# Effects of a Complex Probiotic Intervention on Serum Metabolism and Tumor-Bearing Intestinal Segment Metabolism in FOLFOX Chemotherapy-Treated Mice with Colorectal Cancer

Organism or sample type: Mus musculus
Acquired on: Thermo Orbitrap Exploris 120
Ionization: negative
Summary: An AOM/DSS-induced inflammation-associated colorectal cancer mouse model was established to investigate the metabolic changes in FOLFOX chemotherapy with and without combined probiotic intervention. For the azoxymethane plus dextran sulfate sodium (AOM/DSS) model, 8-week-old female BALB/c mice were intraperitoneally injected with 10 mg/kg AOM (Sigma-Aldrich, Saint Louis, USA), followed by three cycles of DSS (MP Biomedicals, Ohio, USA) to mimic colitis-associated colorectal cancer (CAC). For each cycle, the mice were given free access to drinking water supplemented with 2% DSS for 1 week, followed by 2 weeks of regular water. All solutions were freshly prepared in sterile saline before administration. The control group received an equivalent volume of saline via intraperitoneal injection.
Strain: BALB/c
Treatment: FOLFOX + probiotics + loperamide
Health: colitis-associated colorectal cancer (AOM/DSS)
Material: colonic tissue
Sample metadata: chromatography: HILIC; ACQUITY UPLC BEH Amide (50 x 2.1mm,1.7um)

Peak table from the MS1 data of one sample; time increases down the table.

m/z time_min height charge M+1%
209.948 2.77 3.2e5 - -
160.061 2.77 3.2e5 - -
403.101 2.79 6.7e5 - -
427.125 2.79 3.1e5 - -
277.216 2.79 1.9e5 - -
268.015 2.79 1.7e5 - -
387.106 2.79 1.7e5 - -
351.096 2.79 1.4e5 - -
306.085 2.80 3.7e5 - -
886.080 2.80 3.6e5 - -
316.033 2.80 3.5e5 - -
199.072 2.80 2.9e5 - -
893.068 2.80 2.9e5 - -
955.575 2.80 2.8e5 1 77
1080.590 2.80 2.8e5 - -
1018.082 2.80 2.8e5 1 98
433.068 2.80 2.6e5 - -
1162.073 2.80 1.7e5 1 41
306.251 2.80 1.5e5 - -
298.022 2.80 1.5e5 - -
874.593 2.81 1.6e6 1 80
937.100 2.81 1.4e6 2 166
999.607 2.81 1.3e6 1 77
1062.114 2.81 1.2e6 2 185
79.957 2.81 1.2e6 - -
105.019 2.81 1.2e6 - -
1186.627 2.81 1.0e6 2 73
1124.621 2.81 9.9e5 1 99
125.006 2.81 9.1e5 - -
374.035 2.81 6.9e5 1 9
338.011 2.81 5.4e5 - -
1144.095 2.81 3.1e5 - -
1197.617 2.81 3.1e5 1 118
83.231 2.81 3.0e5 - -
97.122 2.81 2.9e5 - -
1143.096 2.81 2.4e5 - -
389.289 2.81 2.3e5 - -
503.040 2.81 2.1e5 - -
111.013 2.81 1.6e5 - -
812.086 2.82 1.1e6 2 149
125.004 2.82 4.1e5 - -
947.589 2.82 3.8e5 2 72
560.064 2.82 3.4e5 - -
211.039 2.82 3.0e5 - -
310.035 2.82 2.9e5 - -
628.056 2.82 2.6e5 - -
904.599 2.82 2.5e5 1 80
967.109 2.82 2.0e5 1 58
685.078 2.82 2.0e5 - -
843.087 2.82 2.0e5 1 38
842.092 2.82 2.0e5 - -
810.092 2.82 1.8e5 - -
1082.588 2.82 1.5e5 1 93
1144.596 2.82 1.5e5 - -
1092.122 2.82 1.5e5 - -
1072.603 2.83 3.8e5 2 66
885.082 2.83 3.7e5 2 61
1135.110 2.83 3.7e5 1 113
1010.095 2.83 3.6e5 - -
1135.610 2.83 2.4e5 2 172
894.067 2.83 2.0e5 - -
1010.596 2.83 1.9e5 2 191
1012.094 2.83 1.9e5 - -
956.077 2.83 1.8e5 2 118
1081.090 2.83 1.7e5 2 159
1018.584 2.83 1.5e5 2 175
181.028 2.84 1.5e6 - -
74.024 2.84 3.5e5 - -
116.035 2.84 3.4e5 - -
1146.097 2.84 3.3e5 1 61
1037.058 2.84 3.2e5 - -
897.070 2.84 3.1e5 - -
898.068 2.84 3.0e5 - -
822.575 2.84 2.4e5 1 65
166.029 2.84 1.8e5 - -
329.247 2.84 1.7e5 - -
1091.577 2.84 1.6e5 - -
244.129 2.84 1.5e5 - -
913.046 2.84 1.5e5 - -
304.069 2.85 1.5e6 1 12
771.057 2.85 1.1e6 - -
646.045 2.85 1.0e6 - -
364.090 2.85 9.9e5 1 18
331.011 2.85 7.9e5 - -
662.016 2.85 7.6e5 - -
787.030 2.85 6.9e5 - -
366.107 2.85 5.8e5 - -
305.247 2.85 5.8e5 - -
773.052 2.85 4.0e5 1 22
447.127 2.85 2.1e5 - -
664.013 2.85 2.0e5 - -
143.034 2.85 1.9e5 - -
278.980 2.85 1.8e5 - -
293.067 2.85 1.4e5 - -
396.004 2.86 1.6e6 1 17
521.033 2.86 1.5e6 1 12
411.981 2.86 1.1e6 1 8
537.004 2.86 1.0e6 1 14
346.988 2.86 7.6e5 1 9
427.125 2.86 5.0e5 - -
683.996 2.86 3.8e5 - -
215.032 2.86 3.8e5 - -
809.010 2.86 3.6e5 - -
322.113 2.86 2.9e5 - -
793.035 2.86 2.7e5 - -
187.002 2.86 2.3e5 - -
307.263 2.86 2.0e5 - -
934.024 2.86 2.0e5 - -
918.051 2.86 1.4e5 - -
811.006 2.86 1.4e5 - -
327.232 2.87 8.7e5 - -
275.031 2.87 8.5e5 - -
320.061 2.87 6.8e5 - -
301.201 2.87 6.4e5 - -
274.060 2.87 6.4e5 - -
558.980 2.87 5.2e5 1 17
302.051 2.87 4.6e5 - -
198.074 2.87 4.5e5 - -
323.077 2.87 4.0e5 - -
227.960 2.87 3.7e5 - -
400.032 2.87 3.7e5 - -
291.005 2.87 3.6e5 - -
260.022 2.87 3.0e5 - -
416.010 2.87 2.9e5 - -
543.001 2.87 2.9e5 1 38
351.016 2.87 2.7e5 - -
129.032 2.87 2.5e5 - -
543.011 2.87 2.4e5 - -
668.024 2.87 2.3e5 - -
574.955 2.87 1.8e5 - -
705.975 2.87 1.7e5 - -
830.988 2.87 1.5e5 - -
339.053 2.87 1.5e5 - -
618.144 2.87 1.5e5 - -
699.968 2.87 1.5e5 - -
217.082 2.89 1.6e6 - -
281.995 2.89 1.1e6 - -
266.018 2.89 9.6e5 1 15
258.082 2.89 8.9e5 - -
206.010 2.89 6.2e5 - -
417.999 2.89 5.5e5 - -
209.948 2.89 5.3e5 - -
433.973 2.89 4.7e5 - -
428.990 2.89 2.9e5 - -
493.983 2.89 2.9e5 - -
221.983 2.89 2.3e5 - -
413.014 2.89 2.3e5 - -
204.087 2.89 2.2e5 - -
478.007 2.89 2.1e5 - -
580.969 2.89 2.1e5 - -
213.012 2.89 2.0e5 - -
415.305 2.89 1.9e5 - -
214.048 2.89 1.8e5 - -
312.086 2.89 1.7e5 - -
333.007 2.89 1.6e5 - -
342.096 2.89 1.6e5 - -
332.013 2.89 1.5e5 - -
496.957 2.89 1.4e5 - -
368.116 2.90 6.8e5 - -
333.986 2.90 4.1e5 - -
363.997 2.90 3.2e5 - -
349.963 2.90 2.7e5 - -
348.021 2.90 2.7e5 - -
192.033 2.90 2.2e5 - -
268.992 2.90 1.9e5 - -
182.031 2.91 1.2e6 1 6
341.082 2.91 8.1e5 1 10
288.119 2.91 3.3e5 - -
452.064 2.91 3.0e5 - -
267.145 2.91 2.7e5 - -
284.970 2.91 2.5e5 - -
351.114 2.91 2.4e5 - -
328.235 2.91 2.2e5 - -
350.108 2.91 1.9e5 - -
468.041 2.91 1.9e5 - -
210.980 2.91 1.8e5 - -
355.980 2.91 1.7e5 - -
550.043 2.91 1.6e5 - -
262.069 2.92 1.7e6 1 11
327.062 2.92 1.5e6 1 11
343.036 2.92 9.7e5 1 18
265.043 2.92 9.0e5 - -
338.055 2.92 7.9e5 - -
322.077 2.92 7.6e5 - -
429.135 2.92 7.5e5 1 14
383.121 2.92 7.2e5 - -
399.095 2.92 5.7e5 - -
306.096 2.92 5.6e5 - -
167.020 2.92 5.6e5 - -
224.958 2.92 5.3e5 - -
163.039 2.92 4.4e5 - -
387.070 2.92 4.3e5 1 26
403.048 2.92 3.6e5 - -
244.077 2.92 3.1e5 - -
202.048 2.92 2.7e5 - -
425.039 2.92 2.5e5 - -
473.124 2.92 2.4e5 - -
409.065 2.92 2.4e5 - -
424.174 2.92 2.3e5 - -
325.088 2.92 2.2e5 - -
